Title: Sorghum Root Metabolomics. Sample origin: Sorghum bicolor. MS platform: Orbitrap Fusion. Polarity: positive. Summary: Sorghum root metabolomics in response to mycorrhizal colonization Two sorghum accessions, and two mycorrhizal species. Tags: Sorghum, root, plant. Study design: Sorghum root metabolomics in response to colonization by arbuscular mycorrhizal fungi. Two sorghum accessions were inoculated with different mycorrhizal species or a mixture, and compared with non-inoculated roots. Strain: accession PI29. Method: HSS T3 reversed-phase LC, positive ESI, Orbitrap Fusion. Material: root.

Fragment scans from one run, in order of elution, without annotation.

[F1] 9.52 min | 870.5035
113.8927   4, 128.0701   15, 156.0659   8
173.0624   6, 202.1186   10, 227.1127   15
241.1544   100, 269.1494   80, 338.1693   5
340.1968   9, 356.1818   25, 484.2882   9
495.2564   14, 512.2834   26, 515.3477   5
608.3438   11, 767.4806   7, 870.5038   60

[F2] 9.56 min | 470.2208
104.1069   4, 239.1789   31, 241.1949   11
257.1888   7, 267.1722   4, 271.1514   6
285.1848   100, 292.1248   5, 313.1827   4
317.1570   13, 343.1734   4, 360.1987   11
406.2016   7, 450.1126   4

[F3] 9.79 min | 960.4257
122.0267   9, 127.0392   7, 153.0536   5
307.2058   15, 325.2156   18, 425.2453   5
461.2673   6, 479.2793   100, 692.8557   4

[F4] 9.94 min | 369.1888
119.0490   5, 147.0437   12, 151.0384   3
175.0386   36, 207.0647   25, 245.0436   7
249.1002   4, 263.0670   4, 293.0721   4
308.0653   5, 323.0890   5, 337.0646   5
369.1885   100

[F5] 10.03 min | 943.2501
153.0179   100, 177.0180   9, 179.0336   10
191.0336   21, 195.0285   10, 219.0285   21
249.0393   6, 261.0390   11, 279.0497   7
297.0619   6, 341.1017   23, 367.0809   5
493.1116   7, 517.1121   7, 601.1326   27

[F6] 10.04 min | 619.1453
153.0182   100, 179.0340   7, 191.0336   9
341.1037   14, 449.1272   6, 517.1174   13
601.1382   20

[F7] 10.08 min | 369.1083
119.0486   7, 121.0279   100, 147.0439   9
175.0388   29, 204.0652   15, 207.0648   30
232.0603   30, 249.0869   39, 310.0698   9

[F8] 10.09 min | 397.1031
178.0498   100, 206.0447   74, 319.0708   9
337.0816   92

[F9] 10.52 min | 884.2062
94.0126   5, 127.0386   6, 153.0180   20
179.0171   7, 213.0454   5, 248.7246   6
303.0692   6, 402.0988   7, 427.0794   6
428.6812   6, 481.0903   16, 493.0938   10
507.8126   7, 509.0922   7, 510.1216   37
554.1122   100

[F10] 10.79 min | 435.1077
241.0487   16, 270.0530   11, 282.0522   14
335.0542   4, 403.0812   11, 419.0781   7
435.1074   100

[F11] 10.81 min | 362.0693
91.0538   100, 168.0288   7, 176.0341   5
240.0655   15

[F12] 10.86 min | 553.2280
239.1356   22, 285.0750   27, 395.1985   25
414.1118   37, 437.2168   36, 463.5050   25
479.2248   100

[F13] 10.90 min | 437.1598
148.8979   3, 323.0899   3, 437.1595   100

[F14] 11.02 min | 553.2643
203.9784   2, 225.1620   3, 227.1790   3
269.1884   2, 377.1951   5, 437.2126   4
479.2240   11, 553.2610   100

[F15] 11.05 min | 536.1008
137.0228   100, 235.0293   6, 287.1628   5
288.1648   9, 400.0848   11

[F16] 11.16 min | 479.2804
121.1011   5, 188.8089   4, 243.2104   8
307.2055   12, 317.0655   100, 317.1073   7

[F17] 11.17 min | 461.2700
80.6361   4, 142.2784   5, 145.7001   4
148.5083   6, 148.5193   11, 153.0174   8
167.2660   5, 173.5125   12, 299.0914   100

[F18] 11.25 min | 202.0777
143.0252   100

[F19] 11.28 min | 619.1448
153.0182   100, 179.0344   6, 191.0342   7
308.2101   5, 341.1033   15, 449.1263   8
517.1168   18, 601.1389   19

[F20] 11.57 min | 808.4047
109.0639   9, 162.0213   28, 173.1321   4
179.0478   54, 233.0585   37, 245.1893   12
273.2210   4, 293.2257   6, 308.0907   6
309.2218   6, 311.2366   100, 339.2704   4
465.2992   10, 483.3095   6, 733.3711   12

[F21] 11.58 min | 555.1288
120.0803   13, 247.1678   5, 271.0600   42
285.0391   4, 285.0754   100, 307.1888   5
404.0859   4, 415.0812   97, 415.1428   4
416.0892   74, 555.1282   44

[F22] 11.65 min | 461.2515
81.0049   5, 88.1097   5, 131.0742   5
299.0911   46, 369.7635   5, 461.2505   100

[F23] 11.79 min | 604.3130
227.0523   10, 244.1180   11, 245.1219   7
271.0420   22, 278.2205   5, 327.1938   5
345.1392   4, 346.1387   15, 347.1395   16
355.2318   6, 357.2036   100, 457.2567   11
458.2594   24, 561.2658   7, 575.2465   10
586.3960   4

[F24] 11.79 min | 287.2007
190.1590   100, 216.1748   5, 218.1904   10

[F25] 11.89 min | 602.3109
116.0156   7, 123.0806   5, 133.9189   4
231.0430   18, 242.1204   28, 277.2159   7
294.2444   9, 309.1874   15, 315.9121   5
326.2156   21, 334.2199   19, 335.2057   8
344.1405   28, 345.1467   6, 352.2304   40
409.2520   18, 455.2574   100, 527.2776   8

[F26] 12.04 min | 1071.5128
86.8640   5, 109.1171   4, 299.1974   11
461.2474   11, 503.2613   100, 547.2507   69
581.0892   5

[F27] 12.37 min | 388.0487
92.0657   5, 124.9979   5, 148.1625   6
153.0178   58, 218.9986   16, 234.0214   18
236.0373   100, 262.0165   93, 302.1530   5
388.0498   6

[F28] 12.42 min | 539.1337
146.8258   7, 252.8480   6, 255.0652   41
285.0754   89, 399.0280   6, 399.0861   100
400.0943   87, 464.0921   5, 539.1338   44

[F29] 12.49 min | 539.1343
227.9736   5, 269.0806   100, 271.0605   16
306.2790   9, 399.0862   79, 400.0942   69
441.4678   6, 539.1334   38

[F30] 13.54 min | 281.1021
85.7175   6, 104.5063   5, 119.0486   100
123.2795   7, 148.5126   11, 173.5081   17
194.5912   5, 230.7564   6

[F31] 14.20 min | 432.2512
175.0150   22, 231.0779   10, 275.0676   19
331.1304   100, 387.1945   5

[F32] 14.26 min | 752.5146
376.2591   43, 377.2624   100, 378.2650   100
379.2680   38

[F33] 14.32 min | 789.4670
122.8815   5, 200.9839   6, 414.2152   100
513.0563   5

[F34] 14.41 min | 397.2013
221.0873   90, 239.9225   100, 260.2530   100
270.8320   95

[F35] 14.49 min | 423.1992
303.7376   6, 355.9424   7, 378.2659   15
423.1985   100

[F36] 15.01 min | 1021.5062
326.2877   5, 800.6182   6, 931.9737   6
949.4440   16, 1021.5082   100

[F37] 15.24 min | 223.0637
119.0715   15, 120.3410   18, 132.3247   15
143.2651   17, 173.5028   100, 189.2879   15
209.0114   27

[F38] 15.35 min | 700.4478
85.9923   4, 239.2361   29, 313.2734   100
653.1628   6

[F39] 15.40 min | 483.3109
80.0141   5, 151.1094   6, 173.1328   12
249.0835   5, 303.0991   6, 311.2370   100

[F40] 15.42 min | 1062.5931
107.0496   8, 135.0807   100, 173.0966   20
191.1068   6, 209.1175   10, 237.1494   34
325.1814   40, 457.2384   9

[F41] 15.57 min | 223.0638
109.6158   33, 110.9200   35, 119.0562   41
130.1772   35, 134.8199   36, 148.5093   45
148.5202   59, 148.5317   45, 173.5063   100

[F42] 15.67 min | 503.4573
123.1163   29, 364.3207   30, 430.3679   100
503.4572   22

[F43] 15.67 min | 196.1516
80.9998   19, 81.0694   17, 91.0569   100
93.0362   10, 95.0154   12, 96.9947   8
107.0517   7

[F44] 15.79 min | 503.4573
123.1162   28, 364.3212   27, 430.3679   100
503.4576   24

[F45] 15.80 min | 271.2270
100.8980   15, 122.6967   18, 128.7948   17
170.0022   15, 173.4960   38, 173.5140   100

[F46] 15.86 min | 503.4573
123.1165   21, 299.0598   8, 364.3217   28
430.3678   100, 503.4570   25

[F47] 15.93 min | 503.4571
123.1165   29, 299.0627   5, 364.3212   27
402.3737   5, 430.3680   100, 503.4579   26

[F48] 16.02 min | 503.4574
101.9352   6, 123.1162   34, 129.9042   5
163.0731   5, 189.1381   6, 199.2453   5
299.0615   25, 316.7088   5, 364.3199   26
430.3679   100, 503.4570   24

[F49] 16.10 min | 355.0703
91.0567   48, 266.9980   6, 268.9783   25
285.0094   100, 303.0205   12

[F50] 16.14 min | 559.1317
123.1163   7, 486.4307   34, 559.1312   100

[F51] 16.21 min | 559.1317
123.1164   15, 170.8920   7, 291.8737   7
420.3825   8, 427.2854   7, 486.4308   63
512.8906   8, 559.1305   100

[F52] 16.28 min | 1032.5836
107.0492   8, 135.0807   100, 173.0968   14
191.1082   6, 209.1182   31, 237.1496   29
251.1656   11, 325.1818   50, 457.2405   6
710.5703   4, 1012.1293   4

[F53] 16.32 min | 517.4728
123.1163   47, 174.0320   5, 349.0572   5
378.3368   16, 444.3840   100, 459.7230   5
517.4730   34

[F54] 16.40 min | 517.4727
123.1162   33, 378.3362   23, 444.3834   100
517.4722   25

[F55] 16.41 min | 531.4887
123.1162   33, 392.3520   31, 458.3993   100
531.4885   27

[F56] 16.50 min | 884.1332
109.8056   5, 148.5139   10, 148.5249   9
173.5060   15, 340.0049   100, 610.7818   7

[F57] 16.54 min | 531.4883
123.1163   30, 138.8764   6, 228.0963   5
331.3236   5, 392.3528   28, 458.3999   100
531.4883   36

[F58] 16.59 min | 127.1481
83.0603   8, 85.0757   7, 86.0596   14
111.0912   100

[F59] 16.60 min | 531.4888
123.1164   31, 392.3528   26, 446.1345   5
458.3998   100, 531.4892   30

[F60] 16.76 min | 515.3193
101.4563   5, 112.8279   5, 117.7112   4
123.3269   4, 127.7670   5, 165.2394   5
172.6329   4, 173.4985   20, 173.5177   29
220.5804   5, 301.6160   5, 393.1405   6
515.3192   100

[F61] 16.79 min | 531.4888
123.1163   35, 143.8628   5, 262.1281   5
319.3332   6, 352.9420   5, 392.3524   26
458.3995   100, 531.4883   46

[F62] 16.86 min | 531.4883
123.1163   31, 392.3515   25, 430.4034   5
458.3994   100, 531.4875   42

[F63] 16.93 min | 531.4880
89.0686   5, 113.0625   5, 123.1164   37
275.7151   4, 392.3528   24, 452.3955   5
458.4000   100, 531.4886   42
